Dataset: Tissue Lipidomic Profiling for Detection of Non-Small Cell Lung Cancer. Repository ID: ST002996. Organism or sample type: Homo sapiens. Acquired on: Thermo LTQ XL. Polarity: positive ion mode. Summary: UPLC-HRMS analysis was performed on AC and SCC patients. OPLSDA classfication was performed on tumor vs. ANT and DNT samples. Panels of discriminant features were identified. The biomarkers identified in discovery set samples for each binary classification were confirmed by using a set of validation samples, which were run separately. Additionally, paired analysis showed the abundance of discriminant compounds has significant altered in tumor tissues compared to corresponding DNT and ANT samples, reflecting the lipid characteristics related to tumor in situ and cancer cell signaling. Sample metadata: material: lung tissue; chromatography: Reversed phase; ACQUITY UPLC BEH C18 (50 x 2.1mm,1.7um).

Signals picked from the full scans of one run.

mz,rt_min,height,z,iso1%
437.1509,0.55,3.2e6,-,-
194.0221,0.55,3.2e6,-,-
180.0032,0.55,3.0e6,-,-
152.0562,0.55,2.9e6,-,-
229.1311,0.55,2.4e6,-,-
152.0220,0.55,2.0e6,-,-
286.2011,0.55,1.7e6,-,-
409.1190,0.55,1.4e6,-,-
277.1045,0.55,1.3e6,-,-
222.1463,0.55,1.1e6,-,-
411.1814,0.55,1.0e6,-,-
497.2356,0.58,1.1e7,1,24
191.0401,0.58,6.5e6,-,-
164.0293,0.58,5.9e6,-,-
387.1371,0.58,5.7e6,1,26
181.0096,0.58,5.5e6,-,-
250.1776,0.58,5.3e6,-,-
150.9767,0.58,4.9e6,-,-
150.0137,0.58,4.7e6,-,-
130.1590,0.58,4.6e6,-,-
104.1091,0.58,4.1e6,-,-
207.0505,0.58,3.8e6,-,-
207.0142,0.58,3.7e6,-,-
134.0188,0.58,3.3e6,-,-
352.2454,0.58,2.7e6,-,-
332.2431,0.58,2.5e6,-,-
170.0326,0.58,2.4e6,-,-
207.9722,0.58,1.9e6,-,-
613.3403,0.58,1.8e6,-,-
126.1278,0.58,1.8e6,-,-
425.0938,0.58,1.4e6,-,-
203.1754,0.58,9.4e5,-,-
304.2117,0.60,6.0e6,-,-
178.1338,0.60,5.9e6,-,-
260.1855,0.60,5.7e6,-,-
201.9335,0.60,5.3e6,-,-
226.0239,0.60,5.1e6,-,-
257.1471,0.60,4.8e6,-,-
218.2114,0.60,4.5e6,-,-
288.2167,0.60,4.1e6,-,-
233.1646,0.60,3.9e6,-,-
148.0038,0.60,3.5e6,-,-
242.0787,0.60,3.2e6,-,-
196.9836,0.60,2.9e6,-,-
114.8930,0.60,2.6e6,-,-
236.1620,0.60,2.6e6,-,-
368.2196,0.60,2.2e6,-,-
120.1021,0.60,2.1e6,-,-
223.9461,0.60,2.0e6,-,-
176.0084,0.60,2.0e6,-,-
242.0188,0.60,1.9e6,-,-
279.2040,0.60,1.8e6,-,-
149.9928,0.60,1.7e6,-,-
253.0557,0.60,1.4e6,-,-
289.9357,0.60,1.4e6,-,-
505.3341,0.60,1.2e6,-,-
364.1879,0.60,1.2e6,-,-
332.9565,0.60,1.1e6,-,-
528.0022,0.60,9.7e5,-,-
273.1207,0.60,8.9e5,-,-
350.2090,0.62,1.1e7,-,-
332.2193,0.62,8.7e6,1,22
207.1491,0.62,8.1e6,-,-
191.0765,0.62,7.2e6,-,-
192.0242,0.62,7.0e6,-,-
214.0061,0.62,5.3e6,-,-
476.2276,0.62,5.1e6,-,-
219.0827,0.62,4.5e6,-,-
453.1241,0.62,4.3e6,-,-
229.9800,0.62,4.0e6,-,-
266.1515,0.62,3.6e6,-,-
316.2480,0.62,3.2e6,-,-
366.2038,0.62,3.0e6,-,-
448.2322,0.62,2.7e6,-,-
166.9507,0.62,2.6e6,-,-
526.2409,0.62,2.5e6,-,-
415.1126,0.62,2.4e6,-,-
178.0240,0.62,2.0e6,-,-
373.1979,0.62,2.0e6,-,-
264.1933,0.62,2.0e6,-,-
322.1343,0.62,1.6e6,-,-
640.3091,0.62,1.5e6,-,-
356.2768,0.62,1.5e6,-,-
295.1782,0.62,1.5e6,-,-
268.2018,0.62,1.4e6,-,-
393.2235,0.62,1.3e6,-,-
361.0026,0.62,1.2e6,-,-
365.1718,0.62,1.2e6,-,-
134.1175,0.62,1.0e6,-,-
171.9815,0.62,9.9e5,-,-
518.3107,0.64,1.0e7,1,38
518.2748,0.64,9.6e6,1,30
352.2246,0.64,9.5e6,-,-
348.1932,0.64,8.3e6,-,-
530.2747,0.64,8.1e6,1,33
119.0853,0.64,8.1e6,-,-
246.2426,0.64,8.1e6,1,21
472.3604,0.64,5.8e6,-,-
554.2719,0.64,5.6e6,-,-
502.2434,0.64,4.3e6,-,-
